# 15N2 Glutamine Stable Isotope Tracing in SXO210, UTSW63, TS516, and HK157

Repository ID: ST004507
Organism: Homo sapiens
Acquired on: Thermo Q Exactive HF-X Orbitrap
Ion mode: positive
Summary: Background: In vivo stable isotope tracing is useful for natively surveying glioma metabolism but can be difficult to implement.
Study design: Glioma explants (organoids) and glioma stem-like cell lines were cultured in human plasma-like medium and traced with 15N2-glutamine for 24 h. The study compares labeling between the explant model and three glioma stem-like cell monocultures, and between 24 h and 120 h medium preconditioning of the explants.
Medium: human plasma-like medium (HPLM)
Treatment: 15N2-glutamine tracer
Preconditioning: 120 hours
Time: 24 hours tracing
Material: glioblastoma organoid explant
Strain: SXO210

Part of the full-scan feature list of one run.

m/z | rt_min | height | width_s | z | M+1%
234.917 | 6.41 | 5.4e4 | 30 | - | -
330.059 | 6.41 | 5.3e4 | 10 | - | -
109.101 | 6.41 | 4.1e4 | 31 | - | -
218.175 | 6.41 | 3.5e4 | 10 | - | -
104.992 | 6.43 | 4.8e5 | 14 | - | -
114.055 | 6.43 | 1.5e5 | 12 | - | -
112.099 | 6.43 | 1.4e5 | 9 | - | -
136.097 | 6.43 | 7.4e4 | 10 | - | -
99.092 | 6.43 | 5.3e4 | 7 | - | -
193.002 | 6.43 | 3.6e4 | 29 | - | -
138.091 | 6.43 | 3.4e4 | 17 | - | -
126.103 | 6.45 | 3.3e5 | 46 | - | -
181.032 | 6.45 | 6.0e4 | 19 | - | -
165.051 | 6.47 | 1.1e6 | 23 | - | -
206.992 | 6.47 | 9.2e5 | 63 | - | -
151.116 | 6.47 | 1.5e5 | 15 | - | -
150.078 | 6.47 | 3.6e4 | 12 | - | -
326.877 | 6.47 | 3.4e4 | 9 | - | -
234.133 | 6.49 | 2.8e5 | 8 | - | -
105.042 | 6.49 | 2.4e5 | 52 | - | -
181.033 | 6.49 | 7.7e4 | 32 | - | -
316.079 | 6.49 | 7.6e4 | 29 | - | -
176.128 | 6.49 | 5.6e4 | 7 | - | -
329.006 | 6.49 | 4.3e4 | 9 | - | -
332.044 | 6.49 | 4.0e4 | 30 | - | -
344.227 | 6.49 | 3.9e4 | 10 | - | -
218.986 | 6.49 | 3.4e4 | 5 | - | -
234.960 | 6.49 | 3.3e4 | 9 | - | -
73.076 | 6.51 | 7.3e4 | 23 | - | -
141.005 | 6.51 | 3.5e4 | 22 | - | -
194.117 | 6.53 | 1.0e6 | 32 | - | -
89.079 | 6.53 | 4.9e4 | 39 | - | -
197.004 | 6.53 | 4.0e4 | 9 | - | -
212.978 | 6.53 | 3.6e4 | 7 | - | -
186.995 | 6.53 | 3.3e4 | 15 | - | -
286.942 | 6.55 | 6.0e4 | 13 | - | -
91.095 | 6.55 | 5.4e4 | 30 | - | -
353.116 | 6.57 | 4.6e5 | 10 | 1 | 16
224.128 | 6.57 | 1.1e5 | 24 | - | -
233.914 | 6.57 | 6.9e4 | 22 | - | -
372.185 | 6.57 | 6.4e4 | 13 | - | -
306.857 | 6.57 | 5.6e4 | 31 | - | -
388.127 | 6.57 | 4.6e4 | 52 | - | -
260.906 | 6.59 | 8.0e4 | 24 | - | -
309.126 | 6.59 | 7.2e4 | 12 | - | -
142.097 | 6.59 | 5.5e4 | 21 | - | -
138.066 | 6.59 | 5.0e4 | 19 | - | -
81.070 | 6.59 | 4.7e4 | 20 | - | -
158.012 | 6.61 | 1.2e5 | 28 | - | -
118.084 | 6.61 | 1.1e5 | 16 | - | -
184.144 | 6.61 | 8.7e4 | 12 | - | -
271.143 | 6.61 | 8.0e4 | 10 | - | -
97.991 | 6.61 | 6.5e4 | 20 | - | -
111.039 | 6.61 | 6.4e4 | 16 | - | -
155.154 | 6.61 | 6.3e4 | 10 | - | -
216.001 | 6.61 | 6.1e4 | 10 | - | -
154.044 | 6.61 | 6.1e4 | 9 | - | -
231.023 | 6.61 | 5.4e4 | 17 | - | -
229.118 | 6.61 | 4.0e4 | 19 | - | -
127.087 | 6.61 | 3.9e4 | 17 | - | -
104.016 | 6.61 | 3.8e4 | 12 | - | -
428.412 | 6.61 | 3.8e4 | 26 | - | -
310.200 | 6.61 | 3.4e4 | 37 | - | -
171.112 | 6.63 | 3.8e5 | 6 | - | -
114.073 | 6.63 | 1.4e5 | 57 | - | -
219.018 | 6.63 | 1.3e5 | 7 | - | -
147.076 | 6.63 | 1.3e5 | 10 | - | -
89.071 | 6.63 | 1.0e5 | 23 | - | -
277.047 | 6.63 | 9.5e4 | 7 | - | -
94.065 | 6.63 | 9.2e4 | 13 | - | -
208.169 | 6.63 | 8.4e4 | 8 | - | -
162.014 | 6.63 | 7.1e4 | 8 | - | -
115.087 | 6.63 | 6.9e4 | 16 | - | -
282.839 | 6.63 | 6.7e4 | 7 | - | -
223.058 | 6.63 | 5.5e4 | 15 | - | -
282.119 | 6.63 | 5.1e4 | 14 | - | -
187.107 | 6.63 | 5.0e4 | 9 | - | -
166.054 | 6.63 | 4.8e4 | 19 | - | -
178.035 | 6.63 | 4.7e4 | 22 | - | -
208.118 | 6.63 | 4.0e4 | 13 | - | -
129.066 | 6.63 | 4.0e4 | 15 | - | -
250.050 | 6.65 | 1.0e6 | 8 | 1 | 10
114.091 | 6.65 | 6.9e5 | 42 | - | -
166.107 | 6.65 | 1.9e5 | 19 | - | -
230.186 | 6.65 | 1.7e5 | 10 | - | -
160.034 | 6.65 | 1.7e5 | 7 | - | -
167.048 | 6.65 | 1.3e5 | 31 | - | -
327.157 | 6.65 | 1.1e5 | 7 | - | -
98.975 | 6.65 | 7.4e4 | 10 | - | -
213.094 | 6.65 | 4.9e4 | 22 | - | -
209.994 | 6.65 | 4.9e4 | 14 | - | -
153.054 | 6.65 | 4.9e4 | 12 | - | -
152.056 | 6.65 | 4.7e4 | 10 | - | -
447.123 | 6.65 | 4.6e4 | 7 | - | -
284.098 | 6.65 | 4.4e4 | 7 | - | -
80.954 | 6.65 | 4.1e4 | 15 | - | -
112.076 | 6.65 | 3.9e4 | 27 | - | -
145.985 | 6.65 | 3.9e4 | 31 | - | -
110.060 | 6.65 | 3.8e4 | 44 | - | -
76.075 | 6.65 | 3.4e4 | 6 | - | -
